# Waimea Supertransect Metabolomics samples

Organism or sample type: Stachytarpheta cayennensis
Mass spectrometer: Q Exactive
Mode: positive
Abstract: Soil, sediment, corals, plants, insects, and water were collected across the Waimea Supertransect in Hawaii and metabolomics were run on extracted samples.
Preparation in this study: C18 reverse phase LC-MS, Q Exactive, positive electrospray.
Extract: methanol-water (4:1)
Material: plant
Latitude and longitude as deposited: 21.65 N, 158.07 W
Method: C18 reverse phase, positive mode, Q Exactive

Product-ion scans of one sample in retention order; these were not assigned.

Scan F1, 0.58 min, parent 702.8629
90.977 46
158.964 62
169.986 6
226.951 100
362.926 14

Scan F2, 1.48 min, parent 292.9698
90.977 8
195.003 23
213.013 100
292.970 12

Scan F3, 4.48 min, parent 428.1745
165.022 6
167.002 5
179.038 6
183.033 9
197.048 17
201.043 5
243.069 14
261.079 8
271.063 17
289.074 100
307.085 17
369.139 6
387.148 34
405.160 5

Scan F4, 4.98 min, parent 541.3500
97.992 7
154.017 4
172.028 21
190.039 6
196.028 29
200.023 8
214.038 100
232.049 21
237.055 7
242.033 37
260.044 10
394.263 4
436.273 14
482.279 48

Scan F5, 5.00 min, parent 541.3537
97.992 7
154.018 5
172.028 23
190.039 9
196.028 31
200.023 7
214.038 100
232.049 21
237.054 6
242.033 43
260.044 10
436.270 15
482.278 55
482.343 4

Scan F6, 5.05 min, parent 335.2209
79.055 16
81.034 16
81.070 19
83.050 8
91.055 18
93.070 24
95.050 22
95.086 9
103.055 4
105.070 17
107.050 11
107.086 10
109.065 6
119.086 9
121.065 100
121.102 5
131.086 5
133.101 7
135.117 9
137.059 4
149.060 41
151.112 34
167.071 8
191.108 5
310.007 7
317.211 9
335.220 87

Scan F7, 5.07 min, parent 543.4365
116.071 27
121.102 8
309.975 9
380.316 56
543.437 100

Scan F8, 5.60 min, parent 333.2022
81.070 4
91.055 7
93.070 4
121.065 5
134.166 3
143.085 3
157.101 4
180.196 3
241.272 9
287.196 11
309.986 5
315.196 4
333.201 100

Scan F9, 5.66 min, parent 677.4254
91.953 5
116.927 5
167.192 4
207.063 10
214.860 5
233.115 12
270.914 5
276.306 4
291.121 22
309.131 8
311.220 5
389.192 70
407.205 27
515.319 8
521.348 6
579.344 8
677.435 100

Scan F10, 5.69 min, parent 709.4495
239.089 11
323.146 30
421.219 100
439.231 8
709.449 52

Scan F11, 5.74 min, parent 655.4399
79.055 4
105.070 4
107.049 5
119.086 5
139.075 8
249.108 8
267.120 30
311.220 13
313.177 4
321.203 7
331.188 12
349.198 33
367.209 100
471.700 4
508.842 4
655.439 65

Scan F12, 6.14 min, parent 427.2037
313.211 79
314.269 11
359.216 100

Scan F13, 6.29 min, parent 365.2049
165.067 6
167.028 6
310.008 8
347.196 10
347.258 10
365.206 100

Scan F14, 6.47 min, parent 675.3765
165.023 6
167.001 5
179.038 8
183.033 10
187.028 5
195.033 7
197.048 14
207.033 20
213.044 10
221.048 4
223.028 10
225.042 29
239.059 10
241.038 5
243.070 5
247.065 7
259.065 5
261.080 8
263.059 4
271.063 19
277.074 5
281.179 7
289.074 100
307.084 19
351.128 6
369.138 14
387.147 50
389.163 5
405.158 14
657.369 17
675.383 7

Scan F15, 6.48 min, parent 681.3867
79.055 11
81.070 15
87.045 11
91.055 17
93.070 18
95.050 8
95.086 20
99.081 8
105.070 17
107.049 11
107.086 8
109.101 10
117.070 10
119.086 22
121.065 17
123.080 13
129.070 12
131.085 10
133.065 8
133.101 8
141.069 10
143.085 13
145.102 8
149.060 9
151.111 9
155.085 12
169.101 17
187.112 15
197.097 8
215.107 12
233.117 10
287.195 25
315.191 18
333.202 14
393.165 8
681.394 100

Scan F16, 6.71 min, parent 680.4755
79.055 84
81.070 100
87.045 40
91.055 97
93.070 85
95.049 42
95.086 90
105.070 91
107.049 50
107.086 50
109.065 43
117.070 64
119.086 86
121.065 91
121.101 60
123.080 66
129.070 63
131.085 78
133.065 38
135.117 41
141.070 46
143.085 60
145.101 81
147.117 40
149.060 48
149.096 64
155.085 60
157.101 34
167.070 54
169.101 84
173.096 52
187.112 79
197.096 38
215.107 66
233.116 45
233.226 39

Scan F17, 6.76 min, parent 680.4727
79.055 76
81.070 100
87.044 33
91.055 93
93.070 93
95.050 36
95.086 92
105.070 84
107.049 59
107.086 53
109.065 39
117.070 60
119.086 83
121.065 86
121.101 80
123.081 66
129.070 57
131.086 72
133.065 33
135.117 56
141.070 39
143.085 64
145.101 72
149.060 37
149.096 60
155.085 62
157.101 34
167.071 43
169.101 78
173.096 49
187.112 73
197.096 37
215.106 63
233.116 40
233.226 52
313.179 33

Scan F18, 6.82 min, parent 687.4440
105.070 7
113.131 4
191.068 21
205.119 5
257.114 21
275.125 22
281.808 4
319.224 8
337.235 42
355.187 62
357.204 4
373.199 53
375.215 6
391.208 4
456.266 4
459.897 4
669.430 13
687.443 100

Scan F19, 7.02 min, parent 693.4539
79.936 5
120.010 5
239.089 14
311.081 5
323.145 29
421.219 100
439.227 6
533.761 7
671.543 6
693.453 35

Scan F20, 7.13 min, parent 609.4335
80.978 5
104.937 6
221.115 18
289.941 7
311.219 47
312.994 6
321.203 100
525.607 6
609.433 68

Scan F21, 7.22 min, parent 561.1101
86.027 6
90.977 6
125.108 6
288.921 14
309.967 6
310.005 11
561.111 100

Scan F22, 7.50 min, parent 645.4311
84.083 6
174.182 5
257.112 14
287.195 100
315.192 10
333.201 69
357.203 33
627.413 8
645.431 97

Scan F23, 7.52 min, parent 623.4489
80.955 5
91.077 5
96.967 5
130.148 6
201.258 6
205.819 5
235.130 19
266.734 6
309.990 11
311.219 42
335.218 100
353.232 10
498.653 6
623.448 77

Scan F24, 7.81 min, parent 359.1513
100.090 6
105.030 5
131.000 19
140.985 12
155.000 10
157.016 7
167.000 12
169.016 8
170.994 11
174.991 7
181.016 7
182.995 10
185.011 16
189.006 10
190.999 9
203.002 5
203.021 13
205.016 7
207.032 7
211.027 7
223.027 8
225.042 10
226.036 6
317.206 17
318.209 100

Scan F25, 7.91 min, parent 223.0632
79.940 11
81.087 11
96.972 28
112.967 59
121.101 12
140.961 100
148.864 11
158.972 26
209.012 26
210.799 11
223.064 28

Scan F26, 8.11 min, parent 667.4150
211.071 21
213.050 20
297.106 11
317.206 100
377.172 9
395.181 17
468.897 5
538.040 4
649.403 19
667.416 30

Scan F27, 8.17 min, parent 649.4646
128.043 4
132.833 4
148.129 4
192.940 5
261.146 17
270.908 5
309.975 6
310.006 6
311.219 38
343.224 6
350.251 5
361.234 100
379.245 10
454.286 5
474.513 4
649.465 77

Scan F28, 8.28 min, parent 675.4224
191.068 100
205.120 11
257.114 31
275.125 30
325.213 16
355.187 47
373.197 30
657.414 10
675.421 52

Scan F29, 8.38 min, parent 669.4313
211.071 16
213.050 13
228.919 5
297.107 15
310.023 7
317.206 100
397.196 13
486.207 5
498.528 5
506.963 5
605.671 6
623.422 5
651.420 24
669.426 26

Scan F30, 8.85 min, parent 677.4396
94.016 5
135.962 5
169.838 6
191.067 100
203.988 5
205.121 6
257.115 26
275.125 24
309.973 8
310.006 7
313.842 6
327.229 17
355.188 55
373.198 43
677.437 49

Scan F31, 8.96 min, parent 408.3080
81.019 85
94.027 29
108.042 8
122.058 11
136.073 14
150.089 18
164.104 17
178.120 18
192.136 17
206.151 16
220.167 4
221.174 15
236.162 5
248.162 9
250.177 100
266.173 27
309.975 6

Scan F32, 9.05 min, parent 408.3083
81.019 93
94.027 31
104.042 5
108.042 10
122.057 6
136.074 11
150.089 10
164.105 10
178.121 17
192.136 12
196.057 5
206.151 8
221.175 19
248.162 6
250.177 100
266.173 24
309.975 9
310.008 9
382.200 6

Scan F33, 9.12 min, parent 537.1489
91.058 38
114.074 5
149.045 7
223.063 43
225.043 38
227.022 13
268.978 23
281.050 11
285.009 84
299.061 30
355.069 100
371.101 9
373.080 5

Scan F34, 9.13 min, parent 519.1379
91.058 13
149.045 38
167.056 26
221.084 7
225.044 7
281.051 31
283.030 19
299.061 100
344.975 18
359.031 4
415.037 8

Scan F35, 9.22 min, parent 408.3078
81.019 100
89.979 4
94.027 35
102.111 5
108.043 9
115.906 5
122.058 5
129.027 5
129.055 5
136.074 10
150.089 17
164.104 23
178.121 14
192.136 10
206.151 25
220.167 9
221.174 25
250.177 85
266.176 12
272.144 6
310.004 8
334.324 6

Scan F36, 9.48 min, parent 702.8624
90.977 64
158.964 74
226.951 100
362.925 11

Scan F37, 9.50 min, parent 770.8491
90.977 40
158.964 59
226.951 100
310.007 4
362.926 14
430.916 5
512.222 4

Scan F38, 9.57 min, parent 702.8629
90.977 51
158.964 63
226.951 100
362.925 12

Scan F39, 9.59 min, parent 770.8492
90.977 54
158.964 66
226.951 100
362.927 11
430.913 7

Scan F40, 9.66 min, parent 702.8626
90.977 55
158.964 61
226.951 100
362.925 13
